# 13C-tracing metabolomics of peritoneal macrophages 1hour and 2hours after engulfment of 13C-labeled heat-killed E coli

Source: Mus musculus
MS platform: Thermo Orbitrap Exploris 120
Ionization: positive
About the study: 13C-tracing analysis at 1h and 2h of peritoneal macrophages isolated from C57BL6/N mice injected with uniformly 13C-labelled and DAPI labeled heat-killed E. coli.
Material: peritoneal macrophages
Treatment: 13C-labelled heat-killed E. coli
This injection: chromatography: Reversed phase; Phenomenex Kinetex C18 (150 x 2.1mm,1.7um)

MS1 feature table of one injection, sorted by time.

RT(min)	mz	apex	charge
2.29	748.615	1.2e5	-
2.29	277.237	1.2e5	-
2.29	824.652	1.1e5	-
2.29	299.219	1.1e5	-
2.29	294.264	1.0e5	-
2.29	797.590	9.1e4	-
2.29	793.592	9.1e4	-
2.29	209.946	7.5e4	-
2.29	623.320	6.1e4	-
2.29	130.134	5.5e4	-
2.29	787.605	1.1e6	-
2.29	267.172	5.8e5	1
2.29	573.907	2.4e5	2
2.29	760.464	1.1e5	1
2.29	771.578	1.0e5	-
2.29	289.154	8.6e4	-
2.29	682.561	7.7e4	-
2.29	834.654	6.0e4	-
2.30	219.195	1.1e5	-
2.30	440.410	6.5e4	-
2.30	542.322	5.3e4	-
2.30	746.063	5.1e4	-
2.30	113.071	9.6e5	-
2.30	99.056	7.2e5	-
2.30	97.076	4.2e5	-
2.30	140.082	2.9e5	-
2.30	235.169	2.4e5	-
2.30	122.071	2.2e5	-
2.30	136.087	1.6e5	-
2.30	98.072	1.1e5	-
2.30	716.438	9.0e4	1
2.30	95.061	8.9e4	-
2.30	139.098	6.3e4	-
2.30	808.077	5.7e4	-
2.30	154.098	5.5e4	-
2.30	128.082	5.2e4	-
2.30	540.426	4.7e4	-
2.30	772.526	4.5e4	-
2.31	571.429	9.1e5	2
2.31	812.617	2.8e5	-
2.31	530.324	1.6e5	1
2.31	547.492	1.1e5	-
2.31	204.138	9.3e4	-
2.31	249.185	8.6e4	-
2.31	772.583	7.9e4	-
2.31	416.374	7.8e4	-
2.31	672.411	5.9e4	-
2.31	769.559	1.6e5	2
2.31	520.340	1.5e5	1
2.31	783.069	1.4e5	-
2.31	447.356	9.9e4	-
2.31	556.406	5.4e4	-
2.31	842.604	4.7e4	-
2.32	125.071	8.4e4	-
2.32	570.356	4.5e4	-
2.32	425.374	1.2e5	-
2.32	335.219	9.7e4	-
2.32	785.587	7.6e4	-
2.32	644.459	4.9e4	-
2.32	600.432	4.9e4	-
2.33	810.602	1.0e6	-
2.33	365.136	3.0e5	1
2.33	480.309	2.0e5	1
2.33	824.538	1.2e5	-
2.33	836.617	1.1e5	1
2.33	162.104	1.1e5	-
2.33	163.075	8.6e4	-
2.33	770.565	7.4e4	-
2.33	84.062	7.0e4	-
2.33	797.084	6.6e4	-
2.33	502.291	5.8e4	-
2.33	112.520	5.2e4	-
2.33	343.154	4.7e4	-
2.33	551.894	2.5e5	2
2.33	282.279	1.5e5	-
2.33	177.113	9.6e4	-
2.33	322.272	8.6e4	-
2.33	609.340	6.7e4	-
2.33	807.575	5.8e4	-
2.33	90.008	5.6e4	-
2.33	604.385	5.4e4	-
2.33	794.569	5.2e4	-
2.33	540.903	5.2e4	-
2.33	704.516	5.1e4	-
2.33	776.079	5.1e4	-
2.33	605.388	4.9e4	-
2.34	101.035	2.4e5	-
2.34	167.129	2.3e5	-
2.34	165.113	2.2e5	-
2.34	154.134	1.2e5	-
2.34	311.219	7.2e4	-
2.34	127.087	4.6e4	-
2.34	549.416	1.1e6	2
2.34	421.233	7.5e5	1
2.34	298.274	2.1e5	-
2.34	320.256	1.8e5	1
2.34	289.237	1.6e5	-
2.34	145.122	1.0e5	-
2.34	660.490	7.2e4	-
2.34	444.309	6.4e4	-
2.34	475.363	4.5e4	-
2.34	454.293	4.0e5	1
2.34	221.153	1.4e5	-
2.34	304.894	1.1e5	-
2.35	616.463	1.6e5	1
2.35	476.275	1.1e5	-
2.35	767.576	8.1e4	-
2.35	299.269	4.7e4	-
2.35	572.437	2.4e5	1
2.35	384.329	8.3e4	-
2.35	368.425	7.1e4	-
2.35	400.306	6.6e4	-
2.36	727.451	6.3e4	2
2.36	321.251	5.9e4	-
2.36	837.678	5.2e4	-
2.36	361.235	5.0e4	-
2.36	405.167	1.6e5	-
2.36	529.415	1.1e5	-
2.36	705.437	1.1e5	2
2.36	356.280	7.5e4	-
2.36	533.366	5.3e4	-
2.37	484.385	6.9e5	1
2.37	683.424	1.1e5	2
2.37	400.212	1.0e5	-
2.37	99.014	7.2e4	-
2.37	489.340	6.1e4	-
2.37	482.288	4.7e4	-
2.37	529.881	2.6e5	2
2.37	445.314	1.7e5	1
2.37	190.109	7.8e4	-
2.37	220.156	6.2e4	-
2.37	233.151	5.2e4	-
2.38	527.403	9.9e5	2
2.38	440.358	7.9e5	1
2.38	279.159	3.0e5	1
2.38	661.411	2.0e5	2
2.38	149.023	1.3e5	-
2.38	558.319	8.3e4	-
2.38	396.332	9.1e5	1
2.38	401.287	3.6e5	1
2.38	639.398	2.5e5	2
2.38	678.471	7.8e4	1
2.38	379.305	7.2e4	-
2.38	641.876	6.9e4	2
2.38	809.084	6.6e4	-
2.38	528.907	5.5e4	-
2.38	90.009	4.8e4	-
2.38	352.306	8.7e5	1
2.38	308.280	7.2e5	1
2.38	357.261	4.7e5	1
2.38	335.279	4.1e5	1
2.38	339.208	1.2e5	-
2.38	619.863	7.7e4	-
2.39	313.235	6.4e5	1
2.39	291.253	5.9e5	1
2.39	617.385	3.0e5	2
2.39	428.373	7.1e5	1
2.39	595.372	3.9e5	2
2.39	597.849	9.2e4	2
2.39	269.208	7.7e4	-
2.39	500.361	6.9e4	-
2.39	850.669	4.8e4	-
2.40	573.359	3.2e5	2
2.40	575.836	1.0e5	2
2.40	321.167	8.1e4	-
2.40	478.348	7.6e4	-
2.40	851.558	7.1e4	-
2.40	204.124	5.3e4	-
2.40	139.098	5.2e4	-
2.40	814.511	4.8e4	-
2.40	505.390	8.2e5	2
2.40	507.867	2.5e5	2
2.40	553.823	7.4e4	2
2.40	784.076	5.8e4	-
2.40	358.368	4.5e4	-
2.41	551.345	2.2e5	2
2.41	456.335	6.5e4	-
2.41	510.345	4.5e4	-
2.41	86.079	4.4e4	-
2.41	529.332	7.3e4	2
2.42	338.342	1.0e6	1
2.42	795.575	1.0e5	-
2.42	508.304	5.8e4	-
2.42	531.810	5.7e4	-
2.42	855.207	5.3e4	1
2.42	154.097	4.6e4	-
2.42	164.118	4.6e4	-
2.43	102.128	1.2e6	-
2.43	832.583	3.7e5	-
2.43	564.296	2.2e5	1
2.43	850.252	2.0e5	1
2.43	850.555	1.4e5	-
2.43	569.251	1.2e5	-
2.43	342.337	8.6e4	-
2.43	214.180	8.3e4	-
2.43	798.629	7.7e4	-
2.43	522.598	6.6e4	-
2.43	112.520	4.9e4	-
2.43	700.453	4.8e4	-
2.43	230.175	4.7e4	-
